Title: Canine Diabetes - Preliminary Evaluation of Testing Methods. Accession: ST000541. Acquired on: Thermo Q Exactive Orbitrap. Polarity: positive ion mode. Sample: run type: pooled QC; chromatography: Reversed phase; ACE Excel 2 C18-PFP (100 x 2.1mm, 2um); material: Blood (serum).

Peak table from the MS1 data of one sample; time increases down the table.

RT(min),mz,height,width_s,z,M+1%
7.05,174.052,2.4e5,2,-,-
7.05,82.022,3.9e5,26,-,-
7.05,100.029,3.5e5,82,-,-
7.06,239.148,1.3e6,2,1,11
7.06,261.130,1.1e6,2,1,12
7.06,256.175,9.0e5,2,1,11
7.06,79.018,6.9e5,19,-,-
7.06,136.073,3.8e5,4,1,7
7.06,284.206,3.6e5,2,1,17
7.06,88.023,2.7e5,3,-,-
7.07,185.080,1.5e6,4,1,10
7.07,203.091,7.6e5,2,1,11
7.07,150.541,5.1e5,3,2,12
7.07,139.075,4.5e5,2,-,-
7.07,182.081,3.2e5,2,1,11
7.07,162.049,9.6e5,2,2,12
7.07,220.117,9.4e5,2,1,10
7.07,167.070,8.6e5,2,1,11
7.07,225.073,6.2e5,2,1,10
7.07,141.536,3.4e5,4,-,-
7.07,99.014,3.0e5,80,-,-
7.07,171.112,1.1e6,2,1,8
7.07,154.086,5.2e5,2,1,8
7.07,126.091,4.3e5,2,1,9
7.08,146.060,2.5e5,2,-,-
7.08,89.507,9.4e5,4,-,-
7.08,113.060,7.8e5,3,1,6
7.08,126.039,2.8e5,2,-,-
7.10,160.097,1.6e6,2,1,7
7.10,140.552,3.0e5,2,-,-
7.10,142.086,3.0e5,2,1,10
7.11,231.120,8.0e5,2,1,9
7.11,209.138,6.9e5,2,1,9
7.11,201.109,4.0e5,2,1,8
7.11,214.089,2.7e5,2,1,12
7.13,158.117,4.3e5,2,1,9
7.13,162.049,1.6e6,2,2,15
7.13,220.117,1.4e6,2,1,10
7.13,167.070,1.3e6,2,1,9
7.13,225.073,8.4e5,2,1,11
7.13,139.075,7.8e5,2,1,9
7.13,203.091,5.4e5,2,1,10
7.13,141.536,5.0e5,2,-,-
7.13,230.138,3.1e5,2,1,10
7.13,150.541,6.9e5,2,2,13
7.14,399.234,2.6e5,2,1,20
7.16,261.144,3.2e5,2,1,12
7.16,89.507,1.1e6,3,-,-
7.17,275.109,2.7e5,2,-,-
7.17,255.133,2.7e5,2,1,14
7.19,231.170,5.0e5,2,1,12
7.19,196.060,4.4e5,2,-,-
7.19,121.028,3.7e5,2,1,9
7.19,97.514,3.4e5,83,-,-
7.20,82.022,4.3e5,5,-,-
7.20,145.035,1.2e6,146,-,-
7.21,267.170,3.4e5,2,1,15
7.22,197.067,6.7e5,2,1,8
7.22,92.522,5.7e5,128,-,-
7.22,351.524,3.0e5,2,3,59
7.22,201.109,2.4e5,2,-,-
7.23,181.083,2.4e5,2,-,-
7.26,139.075,5.3e5,2,1,10
7.26,196.096,3.0e5,2,1,9
7.26,192.068,4.7e5,2,-,-
7.28,158.117,1.8e6,2,1,9
7.28,166.086,1.8e6,2,1,10
7.28,173.030,4.7e5,141,-,-
7.29,89.507,9.9e5,11,-,-
7.30,191.127,6.7e5,2,1,8
7.30,173.117,6.0e5,2,1,11
7.30,141.091,5.2e5,2,1,10
7.30,155.106,4.9e5,2,1,8
7.30,91.027,1.4e6,211,-,-
7.30,181.083,9.8e5,2,1,9
7.30,159.101,3.4e5,2,1,11
7.31,70.012,1.2e6,82,-,-
7.31,82.022,4.6e5,8,-,-
7.31,91.024,2.8e5,83,-,-
7.31,127.039,2.6e5,2,-,-
7.31,276.135,3.3e5,2,1,15
7.31,127.075,3.2e5,3,1,9
7.32,300.201,1.7e6,2,1,14
7.32,305.156,7.7e5,2,1,14
7.32,283.174,5.9e5,2,1,15
7.32,153.127,6.9e5,2,1,11
7.32,155.078,2.9e5,2,2,17
7.33,261.144,1.9e6,2,1,12
7.34,192.138,6.0e5,3,1,14
7.34,253.117,2.8e5,2,1,13
7.35,156.067,2.7e5,2,2,14
7.36,191.127,8.8e5,2,1,9
7.36,173.117,6.6e5,2,1,11
7.36,155.106,5.7e5,2,1,11
7.36,213.109,3.2e5,1,-,-
7.36,171.553,1.4e6,2,2,14
7.36,203.053,1.0e6,2,1,9
7.36,254.136,7.1e5,1,1,13
7.36,79.018,6.0e5,6,-,-
7.36,182.069,4.8e5,2,-,-
7.36,160.045,3.9e5,2,2,11
7.36,233.095,3.8e5,10,1,13
7.36,151.040,3.2e5,2,2,13
7.37,84.064,2.9e5,5,-,-
7.37,302.195,2.5e5,2,1,16
7.38,236.128,2.7e5,2,1,15
7.40,82.022,4.5e5,2,-,-
7.41,253.164,4.1e5,2,1,16
7.41,270.190,3.6e5,2,1,13
7.41,275.146,3.5e5,2,1,12
7.42,196.060,7.2e5,2,1,9
7.42,121.028,2.5e5,2,1,9
7.43,295.005,2.3e5,4,1,14
7.43,89.507,1.0e6,5,-,-
7.43,197.128,5.2e5,2,1,11
7.43,82.022,4.5e5,2,-,-
7.43,202.086,4.3e5,2,1,16
7.43,169.057,2.9e5,2,2,20
7.44,239.088,5.5e5,2,1,12
7.44,217.107,4.7e5,2,1,13
7.44,234.133,2.9e5,2,1,13
7.44,319.136,2.6e5,2,1,12
7.44,262.164,2.4e5,2,1,14
7.44,159.101,6.0e5,2,1,9
7.44,148.544,4.0e5,2,-,-
7.44,314.180,3.5e5,2,1,13
7.44,140.054,2.7e5,2,-,-
7.45,82.022,4.6e5,7,-,-
7.45,89.507,9.7e5,3,-,-
7.46,223.107,5.9e5,2,1,12
7.46,181.060,4.7e5,2,1,9
7.46,191.127,2.5e5,2,-,-
7.46,231.170,1.1e6,2,1,14
7.46,152.070,2.7e5,2,1,9
7.46,79.018,5.3e5,3,-,-
7.46,136.112,2.7e5,3,1,11
7.47,213.073,1.9e6,2,1,9
7.47,144.541,1.2e6,2,-,-
7.47,209.128,1.1e6,2,1,11
7.47,135.536,8.2e5,2,-,-
7.47,115.039,6.4e5,2,1,6
7.47,270.064,2.6e5,2,1,14
7.47,152.036,8.5e5,2,2,17
7.47,276.180,2.4e5,2,-,-
7.47,140.528,2.3e5,2,-,-
7.47,160.133,5.3e5,2,1,8
7.49,199.096,4.0e5,2,-,-
7.49,239.088,1.7e6,1,1,11
7.49,217.107,3.1e5,2,-,-
7.50,123.080,1.7e6,2,1,9
7.50,154.052,1.3e6,2,2,13
7.50,224.080,8.0e5,1,2,19
7.50,284.080,4.7e5,2,1,13
7.50,143.045,4.6e5,2,-,-
7.50,134.555,2.7e5,2,-,-
7.51,194.175,2.3e5,9,-,-
7.51,149.117,1.8e6,9,1,8
7.51,229.118,2.4e5,2,-,-
7.51,166.143,2.3e5,9,-,-
7.52,156.102,4.9e5,2,1,10
7.52,173.117,3.0e5,2,1,11
7.52,191.127,2.9e5,3,-,-
7.52,349.182,6.7e5,2,1,14
7.52,327.200,5.4e5,2,1,15
7.52,244.662,3.6e5,2,2,28
7.52,179.581,3.1e5,2,2,19
7.53,245.135,4.5e5,2,1,11
7.53,223.153,3.4e5,2,1,11
7.53,153.091,3.3e5,5,1,13
7.53,141.091,7.8e5,4,1,9
7.53,217.097,2.3e5,2,-,-
7.54,159.101,3.8e5,2,1,8
7.54,149.059,5.9e5,2,1,10
7.54,79.018,5.7e5,5,-,-
7.54,141.536,4.6e5,2,-,-
7.54,121.065,2.7e5,2,1,10
7.55,153.044,1.9e6,2,2,14
7.55,216.122,1.3e6,3,1,11
7.55,203.091,9.1e5,2,1,10
7.55,391.135,7.3e5,2,1,20
7.55,245.112,4.1e5,2,1,10
7.55,167.070,3.6e5,2,-,-
7.55,214.107,3.3e5,2,-,-
7.55,161.030,3.1e5,2,2,17
7.55,226.107,2.8e5,2,1,13
7.55,232.117,2.8e5,2,-,-
7.55,89.507,1.1e6,8,-,-
7.57,146.060,4.9e5,2,-,-
7.57,224.091,3.5e5,2,1,11
7.58,199.096,3.4e5,2,1,13
7.58,213.073,5.7e5,2,1,8
7.58,115.075,4.3e5,2,-,-
7.58,135.536,4.0e5,2,-,-
7.58,131.107,2.4e5,9,-,-
7.58,73.065,2.3e5,9,-,-
7.59,156.049,1.5e6,2,2,12
7.59,144.541,5.8e5,2,-,-
7.59,115.039,4.3e5,2,1,6
7.59,190.107,3.3e5,2,-,-
7.59,129.055,2.8e5,2,-,-
